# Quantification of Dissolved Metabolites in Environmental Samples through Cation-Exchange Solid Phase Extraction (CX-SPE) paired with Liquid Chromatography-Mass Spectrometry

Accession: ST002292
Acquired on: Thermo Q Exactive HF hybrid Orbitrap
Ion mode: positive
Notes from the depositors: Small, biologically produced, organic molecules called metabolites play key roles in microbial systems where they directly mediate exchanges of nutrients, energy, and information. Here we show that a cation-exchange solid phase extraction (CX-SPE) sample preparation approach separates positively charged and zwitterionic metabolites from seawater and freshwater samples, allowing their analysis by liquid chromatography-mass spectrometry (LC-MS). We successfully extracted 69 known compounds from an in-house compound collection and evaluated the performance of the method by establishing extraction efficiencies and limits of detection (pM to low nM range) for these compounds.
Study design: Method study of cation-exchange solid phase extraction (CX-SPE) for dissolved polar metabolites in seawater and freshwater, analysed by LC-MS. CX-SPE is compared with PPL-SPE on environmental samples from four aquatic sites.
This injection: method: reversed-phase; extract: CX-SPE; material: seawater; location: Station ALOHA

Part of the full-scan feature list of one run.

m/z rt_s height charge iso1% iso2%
447.230 43 1.1e5 - - -
241.179 43 1.1e5 - - -
235.093 43 1.1e5 - - -
125.109 43 9.8e4 - - -
264.144 43 9.1e4 - - -
306.166 43 8.4e4 - - -
231.043 43 4.0e5 - - -
119.045 43 3.2e5 - - -
134.045 43 2.1e5 - - -
276.976 43 1.5e5 - - -
247.193 43 1.4e5 - - -
222.999 43 1.4e5 - - -
220.081 43 1.2e5 - - -
254.009 43 8.1e4 - - -
185.067 43 3.4e5 - - -
91.055 43 3.0e5 - - -
170.096 43 2.1e5 - - -
186.022 43 1.8e5 - - -
115.087 43 1.7e5 - - -
125.096 43 1.1e5 - - -
182.048 43 1.0e5 - - -
287.099 43 9.4e4 - - -
165.091 43 9.0e4 - - -
122.097 43 9.0e4 - - -
257.088 43 8.4e4 - - -
199.975 44 4.6e5 - - -
232.027 44 4.3e5 - - -
202.014 44 3.9e5 - - -
246.007 44 2.1e5 - - -
158.081 44 2.0e5 - - -
113.060 44 1.4e5 - - -
176.959 44 1.2e5 - - -
185.944 44 1.2e5 - - -
246.108 44 1.1e5 - - -
276.119 44 9.0e4 - - -
139.112 44 8.4e4 - - -
98.985 44 4.6e5 - - -
257.036 44 2.2e5 - - -
178.998 44 2.1e5 - - -
198.165 44 1.9e5 - - -
